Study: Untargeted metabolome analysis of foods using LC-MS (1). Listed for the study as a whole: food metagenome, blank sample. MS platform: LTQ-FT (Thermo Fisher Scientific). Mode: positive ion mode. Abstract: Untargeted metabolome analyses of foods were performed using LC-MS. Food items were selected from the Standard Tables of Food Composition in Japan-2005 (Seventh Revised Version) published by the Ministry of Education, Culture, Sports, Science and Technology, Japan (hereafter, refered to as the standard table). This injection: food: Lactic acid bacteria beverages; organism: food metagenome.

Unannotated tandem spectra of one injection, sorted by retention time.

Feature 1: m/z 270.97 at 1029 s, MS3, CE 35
97.114:153 98.900:159 111.064:222 126.886:156 144.972:467 161.241:267 167.134:139 173.110:92 183.026:98 189.197:174 193.051:337 198.893:121 203.028:126 206.940:265 211.296:176 234.948:864 241.035:674 253.138:999

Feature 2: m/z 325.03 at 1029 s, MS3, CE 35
144.861:202 163.024:245 258.416:120 271.010:625 288.878:999

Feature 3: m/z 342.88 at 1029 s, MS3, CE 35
160.836:75 225.948:332 284.911:361 296.167:170 323.928:922 324.850:999 325.477:162

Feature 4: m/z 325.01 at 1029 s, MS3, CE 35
227.093:269 239.364:72 261.466:487 297.158:999 306.838:691

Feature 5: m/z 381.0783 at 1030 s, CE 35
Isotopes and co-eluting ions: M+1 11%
151.072:55 201.047:302 207.110:63 219.046:926 258.859:52 265.138:47 267.024:75 283.104:54 289.173:107 290.044:547 290.820:392 299.328:86 320.848:159 327.279:57 335.256:173 358.128:66 363.182:999 371.979:90

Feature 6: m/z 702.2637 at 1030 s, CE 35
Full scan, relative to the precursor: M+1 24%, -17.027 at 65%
433.430:458 447.304:522 485.415:355 499.014:180 531.450:222 563.866:355 620.093:138 621.143:999 637.285:256 684.888:569

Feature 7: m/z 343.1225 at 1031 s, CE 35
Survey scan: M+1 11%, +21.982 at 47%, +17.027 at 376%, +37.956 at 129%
162.887:94 180.960:57 217.206:44 262.298:26 264.987:25 269.193:21 270.253:28 283.169:20 289.292:97 290.268:48 297.155:46 307.765:34 315.190:41 324.349:153 325.027:999 325.996:33

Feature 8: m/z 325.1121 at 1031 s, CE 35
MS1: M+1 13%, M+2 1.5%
128.025:74 162.899:45 163.980:77 200.133:35 212.124:47 217.866:37 241.999:61 247.928:55 254.114:92 258.959:70 259.933:86 268.147:87 269.237:360 270.236:67 272.180:286 289.868:999 296.010:31 308.132:287

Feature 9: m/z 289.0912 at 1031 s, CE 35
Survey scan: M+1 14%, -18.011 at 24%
126.895:100 144.865:98 162.934:112 164.980:42 168.886:71 199.109:103 207.868:307 210.962:77 217.015:47 223.031:60 225.065:91 229.059:43 242.952:131 247.057:54 253.002:244 259.028:56 271.043:999 280.015:711

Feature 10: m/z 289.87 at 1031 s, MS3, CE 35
110.877:413 184.085:318 212.028:712 254.307:999 271.914:767

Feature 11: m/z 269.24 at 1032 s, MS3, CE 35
212.081:412 213.181:999 224.931:26 253.237:58

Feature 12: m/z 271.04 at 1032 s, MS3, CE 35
108.777:67 126.921:54 181.101:141 183.064:74 187.114:61 190.108:82 193.100:87 199.070:52 205.176:130 211.101:136 215.255:64 225.076:197 226.974:120 229.178:144 234.955:225 243.224:635 253.096:999 262.166:131
